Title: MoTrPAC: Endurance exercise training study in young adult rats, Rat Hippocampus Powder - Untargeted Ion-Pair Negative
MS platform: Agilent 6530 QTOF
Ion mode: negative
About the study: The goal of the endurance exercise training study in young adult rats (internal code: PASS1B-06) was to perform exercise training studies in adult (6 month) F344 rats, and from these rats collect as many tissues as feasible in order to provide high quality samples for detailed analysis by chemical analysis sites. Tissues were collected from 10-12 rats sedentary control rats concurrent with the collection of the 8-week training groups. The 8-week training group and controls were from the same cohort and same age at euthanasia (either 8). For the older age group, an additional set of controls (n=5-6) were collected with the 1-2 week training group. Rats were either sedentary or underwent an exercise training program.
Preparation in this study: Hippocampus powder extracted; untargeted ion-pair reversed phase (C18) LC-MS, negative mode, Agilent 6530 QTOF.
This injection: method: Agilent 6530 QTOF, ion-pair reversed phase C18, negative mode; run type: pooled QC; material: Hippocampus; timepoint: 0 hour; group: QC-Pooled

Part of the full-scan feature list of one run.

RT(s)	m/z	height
13	610.911	1.1e3
13	714.938	1.0e3
14	472.967	1.1e3
16	214.182	1.4e3
18	59.015	3.2e3
18	141.017	2.1e3
18	558.965	1.2e3
19	310.203	2.1e3
23	576.931	1.1e3
23	600.954	1.0e3
24	545.009	1.3e3
25	550.955	1.1e3
26	662.988	1.4e3
26	698.927	1.3e3
27	550.887	1.4e3
27	510.934	1.1e3
28	518.957	1.2e3
28	558.958	1.1e3
28	398.982	1.1e3
29	618.918	1.1e3
29	640.944	1.1e3
29	608.908	1.0e3
31	340.996	1.2e3
31	714.959	1.2e3
31	638.974	1.1e3
33	734.924	1.3e3
34	482.984	1.0e3
35	694.907	1.0e3
36	374.992	1.3e3
36	232.976	1.2e3
36	532.923	1.1e3
42	574.959	1.4e3
43	590.943	1.0e3
45	217.003	2.3e3
45	572.947	1.1e3
47	622.974	1.3e3
47	616.917	1.1e3
49	658.936	1.1e3
50	618.919	1.2e3
51	638.971	1.5e3
51	546.985	1.4e3
51	592.937	1.0e3
53	698.933	1.1e3
54	534.918	1.7e3
54	522.970	1.3e3
57	116.929	2.0e3
59	1037.930	2.3e3
60	640.961	2.0e3
61	738.960	2.9e3
61	946.997	2.4e3
61	754.936	2.4e3
61	1128.951	1.9e3
62	993.039	2.7e3
63	748.034	4.9e3
63	872.941	3.1e3
64	1116.962	4.3e3
64	757.992	3.2e3
64	365.055	3.1e3
64	905.026	2.9e3
64	1151.928	1.8e3
65	481.012	4.8e3
65	397.005	4.0e3
65	578.994	2.8e3
65	464.040	2.7e3
65	690.953	2.1e3
66	447.061	3.3e3
66	783.061	2.8e3
66	881.042	2.2e3
66	848.016	1.8e3
66	1144.944	1.8e3
66	1033.989	1.6e3
67	911.045	4.8e3
67	1108.882	4.8e3
67	1122.851	4.5e3
67	1178.907	4.3e3
67	928.888	4.3e3
67	1179.957	4.3e3
67	254.984	4.3e3
67	1131.917	4.2e3
67	929.020	4.1e3
67	1114.435	3.9e3
67	1073.434	3.7e3
67	1188.443	3.4e3
67	1196.442	3.4e3
67	1039.919	3.4e3
67	983.932	3.3e3
67	1139.448	3.2e3
67	1065.445	3.2e3
67	966.960	3.1e3
67	486.037	3.0e3
67	1048.899	3.0e3
67	1099.456	3.0e3
67	1024.442	3.0e3
67	1081.418	2.9e3
67	1033.433	2.9e3
67	940.864	2.9e3
67	1171.419	2.8e3
67	1106.445	2.7e3
67	1090.409	2.7e3
67	897.013	2.7e3
67	1130.964	2.7e3
67	1017.451	2.7e3
67	1032.429	2.5e3
67	650.917	2.5e3
67	1116.439	2.5e3
67	1090.470	2.4e3
67	536.956	2.3e3
67	1093.922	2.3e3
67	1000.966	2.3e3
67	1124.432	2.2e3
67	685.079	2.2e3
67	1125.972	2.1e3
67	717.022	2.1e3
67	1181.938	2.0e3
67	1038.855	1.8e3
67	1012.902	1.7e3
68	1049.962	4.4e3
68	1172.419	4.4e3
68	1015.951	4.3e3
68	1156.441	4.1e3
68	1107.442	4.1e3
68	1189.010	4.0e3
68	1148.936	3.8e3
68	1122.424	3.8e3
68	1025.932	3.6e3
68	602.991	3.6e3
68	1109.004	3.3e3
68	1180.401	3.0e3
68	1148.450	2.8e3
68	1098.451	2.7e3
68	1108.006	2.7e3
68	1041.413	2.6e3
68	996.929	2.5e3
68	1028.001	2.0e3
68	1049.456	1.8e3
69	1091.030	3.5e3
69	934.938	3.2e3
69	1057.454	2.8e3
69	799.030	2.3e3
69	715.070	2.0e3
73	325.125	4.0e3
74	669.094	3.5e3
74	528.107	3.3e3
74	286.979	3.3e3
74	271.005	2.9e3
74	544.081	2.8e3
74	316.117	2.5e3
75	410.128	4.5e3
75	792.245	3.9e3
75	126.005	3.8e3
75	278.982	2.7e3
75	459.141	2.3e3
76	634.129	1.4e3
77	374.037	4.5e3
77	976.245	3.9e3
77	464.077	1.4e3
77	394.107	1.3e3
77	993.307	1.1e3
77	666.214	1.0e3
78	601.202	4.5e3
78	726.219	4.3e3
78	727.235	2.5e3
78	988.355	1.7e3
78	789.230	1.1e3
79	1168.515	3.9e3
79	407.201	3.1e3
79	364.092	2.4e3
79	863.339	2.0e3
79	470.133	1.6e3
79	664.212	1.6e3
79	1125.479	1.5e3
79	476.187	1.5e3
79	738.325	1.3e3
80	1079.452	2.7e3
80	388.159	2.4e3
80	1193.615	2.1e3
80	669.339	2.0e3
80	1074.397	1.7e3
80	628.176	1.6e3
80	669.204	1.4e3
81	670.266	1.6e3
81	1057.420	1.2e3
81	692.293	1.2e3
81	545.254	1.1e3
82	1045.009	4.9e3
82	277.058	2.6e3
82	796.284	2.1e3
82	472.179	1.9e3
82	283.114	1.8e3
82	801.335	1.1e3
84	313.129	4.8e3
84	716.284	4.4e3
84	448.093	3.7e3
84	454.146	3.2e3
84	293.063	1.2e3
85	265.027	3.9e3
85	867.253	3.8e3
85	768.281	3.4e3
85	1008.274	3.1e3
85	857.304	2.8e3
